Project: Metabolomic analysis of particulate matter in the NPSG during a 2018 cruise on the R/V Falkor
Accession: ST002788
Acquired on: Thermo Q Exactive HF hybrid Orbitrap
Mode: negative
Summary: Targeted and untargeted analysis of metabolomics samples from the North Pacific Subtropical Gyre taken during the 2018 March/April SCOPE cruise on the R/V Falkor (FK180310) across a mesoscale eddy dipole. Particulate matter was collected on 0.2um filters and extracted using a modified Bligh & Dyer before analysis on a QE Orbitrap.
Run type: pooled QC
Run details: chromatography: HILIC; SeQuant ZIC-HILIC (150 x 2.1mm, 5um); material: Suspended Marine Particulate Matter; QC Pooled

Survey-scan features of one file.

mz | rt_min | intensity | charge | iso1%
132.857 | 9.42 | 2.8e4 | - | -
157.051 | 9.44 | 1.2e5 | - | -
164.839 | 9.44 | 8.3e4 | - | -
60.869 | 9.44 | 5.6e4 | - | -
168.835 | 9.44 | 5.3e4 | - | -
172.830 | 9.44 | 3.5e4 | - | -
245.043 | 9.45 | 4.9e4 | - | -
154.061 | 9.47 | 5.2e4 | - | -
243.099 | 9.47 | 4.8e4 | - | -
273.135 | 9.47 | 3.8e4 | - | -
119.034 | 9.47 | 2.3e4 | - | -
215.033 | 9.48 | 5.7e4 | - | -
132.914 | 9.48 | 3.4e4 | - | -
126.903 | 9.50 | 5.2e5 | - | -
252.942 | 9.50 | 8.7e4 | - | -
112.984 | 9.50 | 8.1e4 | - | -
197.957 | 9.50 | 6.7e4 | - | -
263.018 | 9.50 | 5.4e4 | - | -
254.939 | 9.50 | 4.6e4 | - | -
232.869 | 9.50 | 4.5e4 | - | -
605.542 | 9.50 | 4.0e4 | - | -
94.979 | 9.51 | 5.9e5 | - | -
330.919 | 9.51 | 9.8e4 | - | -
242.787 | 9.51 | 6.5e4 | - | -
186.882 | 9.53 | 5.7e5 | - | -
170.913 | 9.53 | 5.5e5 | 1 | 22
318.735 | 9.53 | 4.0e5 | - | -
320.732 | 9.53 | 4.0e5 | - | -
214.859 | 9.53 | 3.2e5 | 1 | 23
322.729 | 9.53 | 3.2e5 | 1 | 28
159.905 | 9.53 | 2.6e5 | - | -
212.862 | 9.53 | 2.6e5 | - | -
169.917 | 9.53 | 1.9e5 | - | -
321.733 | 9.53 | 1.6e5 | - | -
316.738 | 9.53 | 1.2e5 | - | -
282.771 | 9.53 | 1.1e5 | - | -
258.921 | 9.53 | 9.9e4 | - | -
240.789 | 9.53 | 7.1e4 | - | -
134.894 | 9.53 | 7.0e4 | - | -
314.906 | 9.53 | 6.7e4 | - | -
244.873 | 9.53 | 4.2e4 | - | -
202.860 | 9.53 | 3.6e4 | - | -
204.848 | 9.54 | 4.9e5 | 1 | 24
312.909 | 9.54 | 2.2e5 | - | -
210.840 | 9.54 | 1.6e5 | - | -
187.883 | 9.54 | 1.4e5 | - | -
209.843 | 9.54 | 1.2e5 | - | -
246.870 | 9.54 | 6.8e4 | - | -
250.836 | 9.54 | 5.8e4 | - | -
212.906 | 9.54 | 4.9e4 | - | -
125.035 | 9.54 | 4.8e4 | - | -
226.907 | 9.56 | 1.1e5 | - | -
184.894 | 9.56 | 1.0e5 | - | -
186.890 | 9.56 | 7.2e4 | - | -
170.881 | 9.56 | 4.9e4 | - | -
137.944 | 9.56 | 4.8e4 | - | -
107.035 | 9.57 | 4.1e5 | - | -
108.936 | 9.57 | 2.7e5 | - | -
60.870 | 9.57 | 2.5e5 | - | -
168.836 | 9.57 | 1.3e5 | - | -
228.904 | 9.57 | 1.2e5 | - | -
230.902 | 9.57 | 5.5e4 | - | -
136.862 | 9.59 | 3.9e5 | - | -
152.947 | 9.59 | 3.7e5 | - | -
169.833 | 9.59 | 3.6e5 | - | -
167.836 | 9.59 | 3.0e5 | - | -
66.009 | 9.59 | 2.2e5 | - | -
170.832 | 9.59 | 2.1e5 | - | -
208.934 | 9.59 | 1.8e5 | - | -
96.953 | 9.59 | 1.4e5 | - | -
74.961 | 9.59 | 1.2e5 | - | -
110.933 | 9.59 | 1.0e5 | - | -
172.830 | 9.59 | 9.3e4 | - | -
292.073 | 9.59 | 7.8e4 | - | -
60.870 | 9.60 | 3.2e5 | - | -
171.831 | 9.60 | 2.1e5 | - | -
151.950 | 9.60 | 2.0e5 | - | -
155.058 | 9.60 | 1.7e5 | - | -
136.051 | 9.60 | 1.7e5 | - | -
97.972 | 9.60 | 1.6e5 | - | -
154.944 | 9.60 | 6.1e4 | - | -
60.983 | 9.62 | 6.1e5 | - | -
68.013 | 9.62 | 1.8e5 | - | -
233.103 | 9.62 | 1.6e5 | - | -
208.941 | 9.62 | 1.5e5 | - | -
227.310 | 9.62 | 1.0e5 | - | -
157.997 | 9.62 | 7.9e4 | - | -
136.978 | 9.62 | 6.2e4 | - | -
132.951 | 9.62 | 4.5e4 | - | -
121.040 | 9.62 | 4.5e4 | - | -
145.051 | 9.63 | 3.8e5 | - | -
61.003 | 9.63 | 1.4e5 | - | -
122.035 | 9.63 | 1.3e5 | - | -
65.997 | 9.63 | 1.1e5 | - | -
137.035 | 9.63 | 1.0e5 | - | -
95.024 | 9.63 | 9.9e4 | - | -
108.019 | 9.63 | 8.6e4 | - | -
142.916 | 9.63 | 7.8e4 | - | -
171.006 | 9.63 | 7.1e4 | - | -
237.124 | 9.63 | 6.8e4 | - | -
